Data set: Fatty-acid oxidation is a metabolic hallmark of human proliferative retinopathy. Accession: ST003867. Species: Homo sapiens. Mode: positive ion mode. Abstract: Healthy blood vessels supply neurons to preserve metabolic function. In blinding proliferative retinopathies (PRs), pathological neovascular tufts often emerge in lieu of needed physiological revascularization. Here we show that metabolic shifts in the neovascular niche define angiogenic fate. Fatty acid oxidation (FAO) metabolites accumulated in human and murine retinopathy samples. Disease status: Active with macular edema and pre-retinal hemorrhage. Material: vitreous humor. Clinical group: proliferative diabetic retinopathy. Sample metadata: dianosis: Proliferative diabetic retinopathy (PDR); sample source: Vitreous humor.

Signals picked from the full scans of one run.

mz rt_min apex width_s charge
123.080 3.51 1.1e5 6 -
144.065 3.51 1.0e5 14 -
159.046 3.51 8.4e4 12 -
226.012 3.52 6.0e4 44 -
214.084 3.53 1.1e5 12 -
126.136 3.53 6.0e4 14 -
272.060 3.54 1.0e5 11 -
142.086 3.55 1.1e5 8 -
146.081 3.55 1.1e5 16 -
174.957 3.56 1.2e5 58 -
254.102 3.58 9.7e4 15 -
86.060 3.59 3.1e5 15 -
214.085 3.59 1.1e5 16 -
268.154 3.59 5.7e4 94 -
188.067 3.60 9.3e4 21 -
116.045 3.60 7.6e4 18 -
345.110 3.62 1.9e5 16 -
74.060 3.63 7.9e5 13 1
112.076 3.63 7.8e5 13 1
159.051 3.63 1.0e5 18 -
114.055 3.64 2.0e5 13 -
214.988 3.64 5.9e4 20 -
156.102 3.65 1.2e6 14 1
172.097 3.65 6.5e4 19 -
651.146 3.68 9.1e5 5 1
669.180 3.68 4.4e5 6 1
614.181 3.68 2.1e5 6 1
649.150 3.68 7.1e4 6 -
245.983 3.69 3.1e5 20 -
217.988 3.69 1.8e5 20 -
156.077 3.69 7.3e4 15 -
666.133 3.69 5.8e4 6 -
133.049 3.70 1.4e5 17 -
211.071 3.70 9.8e4 16 -
247.092 3.70 8.6e5 15 1
229.082 3.70 2.0e5 14 1
482.405 3.70 1.5e5 50 -
208.099 3.70 1.3e5 12 -
167.056 3.70 9.0e4 13 -
243.207 3.70 6.0e4 13 -
496.421 3.72 8.9e4 51 1
157.061 3.72 8.7e4 17 -
650.138 3.72 7.4e4 7 -
231.072 3.72 6.7e4 17 -
124.087 3.80 1.2e6 6 -
362.254 3.80 1.6e5 23 -
129.066 3.80 9.3e4 13 -
227.077 3.80 8.1e4 13 -
468.390 3.80 7.7e4 50 -
153.041 3.81 3.1e5 14 -
228.983 3.83 7.9e4 40 -
170.081 3.84 1.3e5 10 -
116.071 3.84 9.9e4 11 -
540.447 3.85 1.1e5 43 -
169.097 3.85 1.0e5 10 -
123.080 3.85 9.8e4 9 -
200.988 3.86 2.1e5 31 -
90.055 3.86 1.8e5 10 -
132.065 3.86 9.5e4 11 -
123.055 3.87 5.5e5 9 -
197.988 3.87 2.7e5 43 -
162.076 3.87 7.1e4 13 -
296.115 3.90 2.4e5 9 1
302.071 3.90 1.8e5 10 -
295.118 3.90 6.2e4 9 -
526.431 3.93 1.6e5 42 -
183.051 3.93 7.7e4 15 -
241.093 3.94 1.6e5 10 -
130.086 3.96 2.6e5 13 -
206.139 3.97 1.1e5 8 -
89.060 3.98 6.9e5 14 -
168.123 3.98 1.8e5 11 -
360.238 3.99 1.2e5 12 -
133.086 4.00 2.6e5 13 -
185.128 4.00 1.3e5 9 -
213.098 4.01 1.0e5 15 -
124.087 4.02 1.2e6 47 -
217.107 4.02 5.6e5 5 -
250.093 4.02 1.1e5 8 -
88.112 4.02 7.5e4 146 -
147.065 4.02 7.5e4 14 -
123.080 4.03 9.2e4 9 -
210.183 4.03 5.9e4 8 -
173.078 4.04 2.2e5 12 -
245.150 4.04 6.4e4 10 -
151.168 4.04 6.9e5 10 1
512.416 4.04 7.8e4 62 -
341.997 4.06 3.2e5 29 -
257.955 4.06 1.0e5 35 -
347.083 4.06 6.9e4 11 -
313.983 4.08 7.1e4 27 -
129.055 4.09 8.9e4 24 -
264.020 4.11 8.2e4 29 -
125.090 4.11 7.6e4 38 -
260.955 4.11 7.2e4 20 -
214.084 4.11 1.2e5 6 -
323.987 4.11 7.7e4 30 -
349.050 4.12 6.4e4 11 -
121.040 4.13 4.3e5 7 1
437.374 4.13 1.9e5 8 -
199.108 4.13 9.9e4 9 -
139.050 4.14 4.1e5 9 1
288.950 4.14 1.1e5 32 -
259.093 4.14 9.3e4 12 -
133.061 4.14 6.7e4 8 -
167.045 4.15 8.4e4 13 -
179.041 4.17 1.4e5 47 -
213.052 4.17 1.0e5 12 -
210.185 4.17 8.6e4 14 -
227.066 4.18 1.9e5 13 -
115.050 4.18 1.2e5 8 -
77.039 4.18 6.0e4 7 -
118.086 4.18 2.6e5 80 -
125.035 4.19 1.6e5 13 -
214.084 4.19 1.5e5 8 -
156.048 4.19 1.2e5 13 -
223.071 4.19 6.1e4 12 -
267.059 4.20 5.4e5 11 1
227.212 4.20 2.7e5 18 -
191.045 4.22 2.9e5 13 -
270.218 4.22 1.9e5 15 -
570.458 4.22 1.7e5 35 -
162.055 4.22 6.8e4 9 -
338.050 4.23 3.3e5 60 -
340.047 4.23 2.5e5 60 -
446.054 4.23 1.9e5 48 -
444.057 4.23 1.7e5 40 -
336.053 4.23 1.7e5 59 -
177.043 4.23 1.6e5 50 -
414.300 4.23 1.6e5 14 -
448.051 4.23 1.3e5 35 -
342.044 4.23 1.2e5 58 -
584.473 4.23 1.1e5 35 -
285.047 4.23 1.0e5 49 -
399.347 4.23 8.2e4 199 -
713.067 4.23 7.2e4 45 -
715.064 4.23 6.4e4 46 -
245.083 4.23 6.1e4 12 -
711.070 4.23 6.0e4 41 -
442.060 4.23 5.9e4 46 -
497.060 4.23 5.8e4 36 -
391.053 4.24 8.5e4 20 -
393.051 4.24 7.4e4 39 -
283.050 4.24 6.9e4 31 -
77.038 4.24 6.6e4 3 -
655.316 4.25 9.5e4 5 1
231.170 4.25 7.7e4 9 -
127.075 4.25 6.1e4 2 -
217.107 4.25 6.2e5 15 -
178.050 4.25 8.7e4 50 -
392.287 4.25 7.8e4 177 -
432.311 4.25 7.6e4 13 -
171.101 4.25 6.4e4 70 -
229.155 4.26 6.8e4 15 -
126.030 4.26 6.2e4 9 -
169.030 4.26 6.0e4 6 -
286.076 4.27 1.9e5 8 -
280.120 4.27 1.2e5 7 -
628.499 4.27 1.1e5 21 -
373.233 4.27 1.0e5 6 -
294.906 4.27 6.6e4 18 -
556.442 4.28 7.7e4 34 1
401.964 4.29 1.0e5 28 -
501.054 4.29 6.2e4 24 -
141.041 4.30 6.1e5 11 -
296.115 4.30 1.9e5 21 -
185.030 4.30 1.5e5 11 -
213.000 4.30 1.3e5 8 -
392.067 4.30 1.1e5 9 -
108.081 4.30 7.3e4 9 -
287.044 4.30 6.9e4 50 -
248.076 4.30 6.2e4 14 -
154.061 4.31 6.2e5 10 1
170.032 4.31 4.1e5 11 -
286.103 4.31 1.2e5 9 -
77.039 4.31 8.3e4 8 -
403.010 4.31 7.5e4 9 -
195.113 4.31 5.5e5 7 1
191.017 4.31 1.4e5 9 -
144.102 4.32 6.7e5 53 -
210.062 4.32 6.0e5 11 1
217.107 4.32 5.8e5 8 -
112.050 4.32 1.7e5 9 -
270.958 4.32 9.1e4 10 -
169.286 4.32 6.9e4 11 -
600.468 4.33 8.5e4 21 -
419.975 4.34 2.1e5 32 -
614.484 4.34 1.3e5 24 -
169.040 4.34 9.9e4 8 -
114.066 4.35 1.1e6 2 -
152.071 4.35 7.6e5 2 -
195.123 4.36 8.8e5 10 1
137.107 4.36 6.9e4 64 -
138.055 4.37 1.9e5 10 -
153.041 4.37 7.8e4 9 -
154.069 4.38 2.0e5 6 -
133.086 4.38 1.3e5 13 -
534.182 4.38 5.8e4 15 -
200.143 4.39 1.0e5 3 -
672.525 4.39 7.4e4 18 -
